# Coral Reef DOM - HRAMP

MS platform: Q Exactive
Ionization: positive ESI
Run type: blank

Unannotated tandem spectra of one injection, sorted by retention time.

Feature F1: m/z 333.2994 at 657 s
80.9479 Th / 11
85.1014 Th / 42
89.0598 Th / 100
91.0542 Th / 5
91.9281 Th / 3
99.1166 Th / 4
107.0702 Th / 3
109.1013 Th / 3
113.1327 Th / 2
133.0859 Th / 19
151.0965 Th / 61
176.0834 Th / 2
178.7902 Th / 2
184.8884 Th / 2
202.2176 Th / 2
326.3387 Th / 2

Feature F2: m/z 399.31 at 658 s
83.0856 Th / 8
98.9840 Th / 5
101.0961 Th / 13
124.9999 Th / 2
143.0105 Th / 5
162.9974 Th / 1
199.0728 Th / 38
299.1610 Th / 18
399.3083 Th / 100

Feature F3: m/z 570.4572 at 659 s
85.1013 Th / 13
87.0441 Th / 4
89.0598 Th / 100
99.1170 Th / 2
117.0910 Th / 2
133.0859 Th / 69
177.1121 Th / 22
183.2105 Th / 2
221.1381 Th / 4
283.1743 Th / 4
327.2014 Th / 4
371.2269 Th / 21
447.3450 Th / 4
553.4313 Th / 8

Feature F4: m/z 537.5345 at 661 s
281.2946 Th / 27
282.2787 Th / 100
299.3050 Th / 22
537.5355 Th / 9

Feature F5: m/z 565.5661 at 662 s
281.2947 Th / 29
282.2788 Th / 100
299.3049 Th / 20
309.3261 Th / 24
310.3097 Th / 99
327.3365 Th / 20
565.5679 Th / 19

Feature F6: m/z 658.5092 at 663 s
85.1013 Th / 14
87.0442 Th / 10
89.0597 Th / 100
99.1169 Th / 2
115.1047 Th / 2
117.0909 Th / 5
133.0859 Th / 64
177.1120 Th / 21
271.2626 Th / 5
315.2873 Th / 3
397.8976 Th / 3
599.0008 Th / 3
610.2541 Th / 3
629.7269 Th / 3
641.4806 Th / 4
658.5131 Th / 3

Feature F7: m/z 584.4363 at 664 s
83.0856 Th / 3
85.1013 Th / 23
87.0441 Th / 4
89.0597 Th / 100
97.1011 Th / 2
111.1168 Th / 3
117.0548 Th / 4
117.0910 Th / 7
133.0860 Th / 54
161.0813 Th / 3
169.1954 Th / 4
177.1122 Th / 24
205.1069 Th / 9
221.1395 Th / 4
257.2478 Th / 8
282.2782 Th / 11
283.1770 Th / 4
283.2798 Th / 20
284.2849 Th / 15
301.2725 Th / 4
301.3111 Th / 3
327.2030 Th / 4
371.2298 Th / 12
399.2225 Th / 3
447.3457 Th / 7
539.4150 Th / 11
539.5422 Th / 14
584.4382 Th / 33

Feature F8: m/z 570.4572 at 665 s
85.1013 Th / 17
87.0442 Th / 5
89.0598 Th / 100
97.1010 Th / 4
117.0909 Th / 6
133.0860 Th / 58
177.1121 Th / 23
271.2634 Th / 5
283.1742 Th / 3
315.2898 Th / 4
371.2274 Th / 9
447.3466 Th / 5
553.4307 Th / 11

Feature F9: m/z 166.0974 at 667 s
84.0445 Th / 7
121.0761 Th / 4
123.0918 Th / 2
124.0869 Th / 100
125.0709 Th / 10
149.0710 Th / 19
166.0975 Th / 51

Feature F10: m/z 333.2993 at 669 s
85.1012 Th / 15
89.0597 Th / 100
107.0702 Th / 5
133.0862 Th / 17
151.0965 Th / 41

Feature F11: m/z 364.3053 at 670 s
85.1013 Th / 27
89.0598 Th / 100
99.1170 Th / 2
107.0701 Th / 6
133.0860 Th / 27
151.0965 Th / 96
161.0813 Th / 7
169.1950 Th / 2
179.0914 Th / 23
319.2839 Th / 28
347.2784 Th / 8

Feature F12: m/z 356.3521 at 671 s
81.0701 Th / 16
83.0857 Th / 27
85.1014 Th / 8
86.0602 Th / 5
93.0700 Th / 7
95.0856 Th / 17
97.0648 Th / 7
97.1013 Th / 30
100.0757 Th / 9
107.0855 Th / 7
109.1013 Th / 11
111.0805 Th / 7
111.1169 Th / 15
114.0912 Th / 11
121.1010 Th / 14
123.1169 Th / 7
125.0963 Th / 7
125.1321 Th / 5
128.1069 Th / 8
135.1168 Th / 13
139.1117 Th / 5
149.1324 Th / 12
156.1387 Th / 5
163.1484 Th / 7
303.3038 Th / 20
310.3103 Th / 4
321.3148 Th / 32
338.3415 Th / 100

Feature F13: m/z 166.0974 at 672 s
84.0446 Th / 6
121.0762 Th / 4
123.0918 Th / 2
124.0870 Th / 100
125.0710 Th / 9
148.0868 Th / 2
149.0711 Th / 18
166.0976 Th / 45

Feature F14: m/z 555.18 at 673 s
89.0599 Th / 17
91.0575 Th / 57
92.0565 Th / 3
133.0856 Th / 15
134.0892 Th / 3
167.0538 Th / 3
223.0638 Th / 56
224.0650 Th / 41
225.0427 Th / 39
226.0436 Th / 17
227.0229 Th / 4
266.9991 Th / 3
272.2101 Th / 3
284.0324 Th / 3
285.0094 Th / 40
286.0101 Th / 43
299.0620 Th / 29
300.0617 Th / 33
327.2018 Th / 4
355.0706 Th / 46
356.0710 Th / 100
360.0290 Th / 4
371.1012 Th / 17
372.1020 Th / 37
374.0823 Th / 10
393.4187 Th / 3
447.3485 Th / 6
532.4756 Th / 3

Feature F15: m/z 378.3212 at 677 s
85.1014 Th / 38
87.0440 Th / 3
89.0598 Th / 65
90.0087 Th / 2
99.1169 Th / 3
107.0705 Th / 3
133.0859 Th / 21
151.0965 Th / 100
156.1386 Th / 21
157.1417 Th / 23
161.0808 Th / 12
179.0915 Th / 53
236.8225 Th / 2
333.3005 Th / 13
337.2560 Th / 5
361.2943 Th / 4

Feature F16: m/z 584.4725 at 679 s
80.8805 Th / 2
83.0858 Th / 3
85.1014 Th / 25
87.0443 Th / 4
89.0598 Th / 100
91.0758 Th / 2
97.1012 Th / 3
99.1169 Th / 3
117.0911 Th / 5
131.0695 Th / 2
133.0859 Th / 62
177.1121 Th / 22
196.1146 Th / 2
282.2775 Th / 8
283.1737 Th / 2
283.2802 Th / 16
284.2856 Th / 5
285.2785 Th / 3
300.3059 Th / 3
371.2281 Th / 11
447.3460 Th / 4
493.1789 Th / 2
539.5410 Th / 5
567.4512 Th / 15
584.4678 Th / 3

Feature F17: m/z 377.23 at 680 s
89.0595 Th / 3
100.0757 Th / 14
144.8205 Th / 2
156.1384 Th / 100
277.2973 Th / 3
342.3878 Th / 3

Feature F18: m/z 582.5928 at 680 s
281.2947 Th / 32
282.2785 Th / 100
299.3048 Th / 24
537.5349 Th / 30

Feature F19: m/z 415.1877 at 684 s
116.0530 Th / 91
119.0857 Th / 84
172.1156 Th / 100
314.3491 Th / 5
415.1874 Th / 89

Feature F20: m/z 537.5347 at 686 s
90.9767 Th / 4
107.9667 Th / 3
281.2946 Th / 26
282.2787 Th / 100
299.3050 Th / 22
301.2111 Th / 3
537.5346 Th / 8

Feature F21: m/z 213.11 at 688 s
88.0758 Th / 3
113.0164 Th / 2
129.0478 Th / 21
131.0270 Th / 5
145.0427 Th / 28
147.0219 Th / 1
179.0998 Th / 5
195.1311 Th / 19
197.1103 Th / 8
213.1133 Th / 100

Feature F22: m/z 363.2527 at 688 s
90.9766 Th / 55
99.1168 Th / 6
149.0234 Th / 100
158.9641 Th / 30
226.9508 Th / 10

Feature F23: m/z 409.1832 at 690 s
89.0420 Th / 5
116.0528 Th / 80
128.1434 Th / 3
172.1154 Th / 100
204.0876 Th / 25

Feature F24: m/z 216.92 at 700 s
80.9480 Th / 100
90.9767 Th / 33
107.9668 Th / 18

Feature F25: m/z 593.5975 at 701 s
309.3255 Th / 33
310.3098 Th / 100
327.3370 Th / 19
593.5984 Th / 9

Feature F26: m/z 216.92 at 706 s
80.9480 Th / 100
90.9767 Th / 28
107.9668 Th / 13

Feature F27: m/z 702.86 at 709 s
89.0597 Th / 4
90.9767 Th / 38
158.9642 Th / 47
226.9516 Th / 100
294.9377 Th / 6
362.9269 Th / 19
430.9150 Th / 5

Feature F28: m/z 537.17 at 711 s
91.0574 Th / 19
149.0450 Th / 13
150.0449 Th / 6
162.9973 Th / 2
167.0555 Th / 43
168.0558 Th / 14
223.0630 Th / 3
225.0430 Th / 3
239.0945 Th / 7
240.0957 Th / 2
281.0505 Th / 6
281.2950 Th / 30
282.0504 Th / 8
282.2787 Th / 100
283.0305 Th / 6
284.0305 Th / 2
299.0263 Th / 3
299.0611 Th / 80
299.3047 Th / 25
300.0617 Th / 84
344.9765 Th / 7
345.9775 Th / 17
359.0291 Th / 7
360.0293 Th / 12
415.0370 Th / 3
416.0371 Th / 17
447.3483 Th / 3
504.1089 Th / 13

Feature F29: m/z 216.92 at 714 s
80.9481 Th / 100
90.9767 Th / 30
107.9668 Th / 15

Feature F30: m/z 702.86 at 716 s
90.9766 Th / 41
91.0574 Th / 4
158.9642 Th / 48
226.9516 Th / 100
285.0101 Th / 3
294.9383 Th / 5
299.0603 Th / 4
355.0702 Th / 4
362.9262 Th / 23
430.9144 Th / 8

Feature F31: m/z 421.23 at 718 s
80.9481 Th / 30
90.9767 Th / 37
107.9670 Th / 3
146.9818 Th / 27
158.9642 Th / 19
172.8959 Th / 1
185.1492 Th / 1
199.1133 Th / 1
203.0445 Th / 6
216.9230 Th / 23
221.0549 Th / 9
221.0902 Th / 1
226.9518 Th / 14
281.1657 Th / 1
321.1435 Th / 24
341.2716 Th / 2
370.1094 Th / 1
401.3431 Th / 1
421.2331 Th / 100

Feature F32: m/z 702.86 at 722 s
90.9766 Th / 36
158.9641 Th / 52
226.9516 Th / 100
294.9384 Th / 6
362.9265 Th / 23
430.9140 Th / 7

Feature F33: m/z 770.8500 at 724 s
90.9767 Th / 31
158.9641 Th / 45
226.9516 Th / 100
294.9384 Th / 5
362.9261 Th / 27
430.9122 Th / 13

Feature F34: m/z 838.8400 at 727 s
90.9766 Th / 26
158.9642 Th / 35
226.9516 Th / 100
294.9373 Th / 6
362.9265 Th / 33
430.9142 Th / 27
498.8984 Th / 2

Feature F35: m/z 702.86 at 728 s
90.9767 Th / 35
158.9642 Th / 49
226.9517 Th / 100
294.9390 Th / 6
362.9266 Th / 24
430.9131 Th / 7

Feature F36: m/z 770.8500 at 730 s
90.9767 Th / 35
158.9641 Th / 44
226.9516 Th / 100
294.9382 Th / 4
362.9268 Th / 27
430.9127 Th / 13

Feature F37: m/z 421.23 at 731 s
80.9480 Th / 39
90.9767 Th / 43
107.9667 Th / 3
141.0881 Th / 1
146.9818 Th / 26
158.9644 Th / 24
159.9908 Th / 2
169.1314 Th / 1
203.0440 Th / 3
216.9228 Th / 33
221.0557 Th / 6
226.9517 Th / 18
312.7902 Th / 2
321.1437 Th / 27
356.3315 Th / 2
421.2331 Th / 100

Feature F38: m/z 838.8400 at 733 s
87.0441 Th / 4
90.9766 Th / 21
158.9642 Th / 35
226.9516 Th / 100
294.9387 Th / 5
362.9265 Th / 29
430.9141 Th / 23
498.9012 Th / 4

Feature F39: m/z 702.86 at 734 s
90.9767 Th / 37
158.9642 Th / 51
226.9517 Th / 100
294.9380 Th / 7
362.9267 Th / 24
430.9136 Th / 7

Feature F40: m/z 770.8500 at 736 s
90.9766 Th / 32
158.9642 Th / 42
226.9516 Th / 100
294.9380 Th / 6
362.9264 Th / 26
430.9138 Th / 14

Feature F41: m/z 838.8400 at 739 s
90.9767 Th / 25
158.9641 Th / 38
226.9516 Th / 100
294.9384 Th / 7
362.9265 Th / 29
430.9129 Th / 26
498.9022 Th / 3

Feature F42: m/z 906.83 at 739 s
90.9766 Th / 21
158.9642 Th / 33
226.9516 Th / 100
294.9395 Th / 2
362.9268 Th / 26
430.9146 Th / 28
498.9020 Th / 5
906.8260 Th / 5

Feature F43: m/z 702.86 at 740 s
90.9767 Th / 37
158.9642 Th / 46
226.9517 Th / 100
294.9377 Th / 5
362.9265 Th / 20
430.9142 Th / 6

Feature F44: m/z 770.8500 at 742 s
90.9767 Th / 33
158.9642 Th / 41
226.9516 Th / 100
294.9402 Th / 4
362.9264 Th / 25
430.9135 Th / 14

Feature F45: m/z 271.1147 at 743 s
81.0237 Th / 1
89.0074 Th / 1
124.0868 Th / 3
127.9435 Th / 1
135.0028 Th / 34
148.0865 Th / 2
189.1133 Th / 2
214.1454 Th / 1
225.1095 Th / 3
230.0901 Th / 4
230.1397 Th / 1
271.1149 Th / 100

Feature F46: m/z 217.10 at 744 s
80.9480 Th / 100
90.9767 Th / 35
107.9668 Th / 36

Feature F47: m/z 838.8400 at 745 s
90.9767 Th / 29
158.9642 Th / 43
226.9517 Th / 100
294.9385 Th / 5
362.9264 Th / 29
430.9140 Th / 28
498.9044 Th / 3

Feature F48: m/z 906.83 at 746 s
90.9767 Th / 22
158.9641 Th / 43
226.9516 Th / 100
294.9382 Th / 5
362.9262 Th / 27
430.9138 Th / 26
498.9003 Th / 6
566.8869 Th / 2

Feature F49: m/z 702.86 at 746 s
90.9766 Th / 32
158.9641 Th / 42
226.9516 Th / 100
294.9385 Th / 6
362.9264 Th / 24
430.9129 Th / 7

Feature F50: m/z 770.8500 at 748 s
90.9767 Th / 37
158.9642 Th / 44
226.9517 Th / 100
294.9382 Th / 4
362.9265 Th / 21
430.9141 Th / 10

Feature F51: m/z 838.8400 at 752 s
90.9767 Th / 28
158.9642 Th / 41
226.9516 Th / 100
294.9375 Th / 6
362.9266 Th / 28
430.9137 Th / 26
498.9002 Th / 4
